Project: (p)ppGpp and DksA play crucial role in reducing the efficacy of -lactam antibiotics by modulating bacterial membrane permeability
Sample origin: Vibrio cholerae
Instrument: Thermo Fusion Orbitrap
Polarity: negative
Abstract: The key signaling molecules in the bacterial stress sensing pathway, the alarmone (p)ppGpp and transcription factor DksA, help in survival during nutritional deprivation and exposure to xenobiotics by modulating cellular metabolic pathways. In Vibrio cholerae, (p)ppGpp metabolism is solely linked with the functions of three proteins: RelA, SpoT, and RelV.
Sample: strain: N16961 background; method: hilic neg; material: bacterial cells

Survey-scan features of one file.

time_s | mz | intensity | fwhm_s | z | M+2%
262 | 248.0332 | 2.5e4 | 30 | - | -
262 | 314.7259 | 2.2e4 | 55 | - | -
262 | 377.1357 | 1.5e4 | 14 | - | -
262 | 542.5151 | 1.5e4 | 43 | - | -
262 | 165.0225 | 1.5e4 | 44 | - | -
262 | 187.0612 | 1.4e4 | 14 | - | -
262 | 692.3780 | 1.3e4 | 43 | - | -
262 | 320.7175 | 1.2e4 | 50 | - | -
262 | 294.1794 | 1.1e4 | 138 | - | -
262 | 560.4869 | 1.1e4 | 43 | - | -
262 | 151.0611 | 1.1e4 | 23 | - | -
262 | 300.7491 | 9.8e3 | 43 | - | -
262 | 466.0121 | 9.3e3 | 21 | - | -
262 | 219.8454 | 9.2e3 | 48 | - | -
262 | 406.9494 | 7.3e3 | 170 | - | -
262 | 470.5801 | 6.0e3 | 43 | - | -
262 | 416.8476 | 4.9e3 | 23 | - | -
264 | 222.0304 | 1.2e4 | 18 | - | -
264 | 240.0015 | 1.1e4 | 27 | - | -
264 | 385.1619 | 7.8e3 | 19 | - | -
264 | 511.5758 | 7.1e3 | 44 | - | -
264 | 72.0089 | 6.6e3 | 85 | - | -
264 | 302.7462 | 6.5e3 | 50 | - | -
266 | 326.1096 | 2.0e4 | 19 | - | -
266 | 359.1251 | 1.7e4 | 9 | - | -
266 | 464.0150 | 1.4e4 | 14 | - | -
266 | 336.0952 | 1.1e4 | 19 | - | -
266 | 764.3136 | 9.3e3 | 34 | - | -
266 | 178.9518 | 7.9e3 | 16 | - | -
266 | 72.9929 | 7.2e3 | 87 | - | -
266 | 544.5127 | 7.0e3 | 43 | - | -
266 | 144.0664 | 5.7e3 | 21 | - | -
267 | 238.0044 | 3.4e4 | 30 | - | -
267 | 262.0489 | 2.3e4 | 30 | - | -
267 | 248.9734 | 1.0e4 | 53 | - | -
267 | 398.1306 | 7.4e3 | 25 | - | -
271 | 512.6587 | 1.2e4 | 14 | - | -
271 | 600.5683 | 1.1e4 | 12 | - | -
271 | 602.5656 | 1.0e4 | 14 | - | -
271 | 414.7470 | 9.7e3 | 12 | - | -
271 | 530.6304 | 8.1e3 | 11 | - | -
271 | 604.5627 | 7.1e3 | 9 | - | -
271 | 132.0301 | 6.8e3 | 9 | - | -
273 | 228.9079 | 5.5e4 | 12 | - | -
273 | 174.9779 | 4.5e4 | 14 | - | -
273 | 302.8405 | 4.4e4 | 12 | - | -
273 | 349.1255 | 3.7e4 | 9 | - | -
273 | 192.9489 | 3.7e4 | 12 | - | -
273 | 452.7030 | 2.6e4 | 14 | - | -
273 | 376.7731 | 2.5e4 | 12 | - | -
273 | 201.9679 | 2.3e4 | 11 | - | -
273 | 526.6356 | 2.2e4 | 12 | - | -
273 | 230.9050 | 2.2e4 | 12 | - | -
273 | 201.9969 | 2.1e4 | 16 | - | -
273 | 454.7003 | 2.0e4 | 12 | - | -
273 | 286.8665 | 2.0e4 | 12 | - | -
273 | 384.8905 | 1.9e4 | 7 | - | -
273 | 264.8846 | 1.9e4 | 12 | - | -
273 | 310.9579 | 1.8e4 | 7 | - | -
273 | 362.7964 | 1.8e4 | 12 | - | -
273 | 528.6329 | 1.7e4 | 12 | - | -
273 | 216.9446 | 1.7e4 | 12 | - | -
273 | 284.0180 | 1.6e4 | 9 | - | -
273 | 212.9339 | 1.6e4 | 12 | - | -
273 | 460.8205 | 1.6e4 | 7 | - | -
273 | 176.9749 | 1.5e4 | 14 | - | -
273 | 510.6615 | 1.5e4 | 12 | - | -
273 | 458.8231 | 1.5e4 | 9 | - | -
273 | 360.7992 | 1.5e4 | 11 | - | -
273 | 348.9137 | 1.4e4 | 7 | - | -
273 | 380.7678 | 1.3e4 | 12 | - | -
273 | 117.0034 | 1.3e4 | 7 | - | -
273 | 288.8637 | 1.3e4 | 12 | - | -
273 | 472.1324 | 1.3e4 | 12 | - | -
273 | 438.7264 | 1.2e4 | 11 | - | -
273 | 154.9751 | 1.1e4 | 11 | - | -
273 | 434.7316 | 9.7e3 | 12 | - | -
273 | 252.9524 | 9.6e3 | 12 | - | -
273 | 241.8843 | 8.6e3 | 11 | - | -
273 | 185.9939 | 8.2e3 | 7 | - | -
273 | 214.9964 | 7.5e3 | 11 | - | -
273 | 420.8673 | 7.4e3 | 7 | - | -
273 | 222.9628 | 7.4e3 | 9 | - | -
273 | 532.7558 | 7.2e3 | 9 | - | -
273 | 674.5007 | 6.7e3 | 11 | - | -
273 | 588.5891 | 6.2e3 | 11 | - | -
273 | 322.8434 | 5.2e3 | 9 | - | -
274 | 304.8377 | 3.3e4 | 14 | - | -
274 | 378.7704 | 3.0e4 | 14 | - | -
274 | 217.9709 | 2.8e4 | 12 | - | -
274 | 238.9367 | 2.7e4 | 12 | - | -
274 | 346.9345 | 2.4e4 | 7 | - | -
274 | 340.8144 | 2.4e4 | 14 | - | -
274 | 277.8609 | 2.3e4 | 12 | - | -
274 | 279.8581 | 2.2e4 | 12 | - | -
274 | 338.8172 | 1.8e4 | 14 | - | -
274 | 450.7056 | 1.7e4 | 12 | - | -
274 | 266.8818 | 1.4e4 | 12 | - | -
274 | 534.7533 | 1.2e4 | 7 | - | -
274 | 348.9321 | 1.1e4 | 7 | - | -
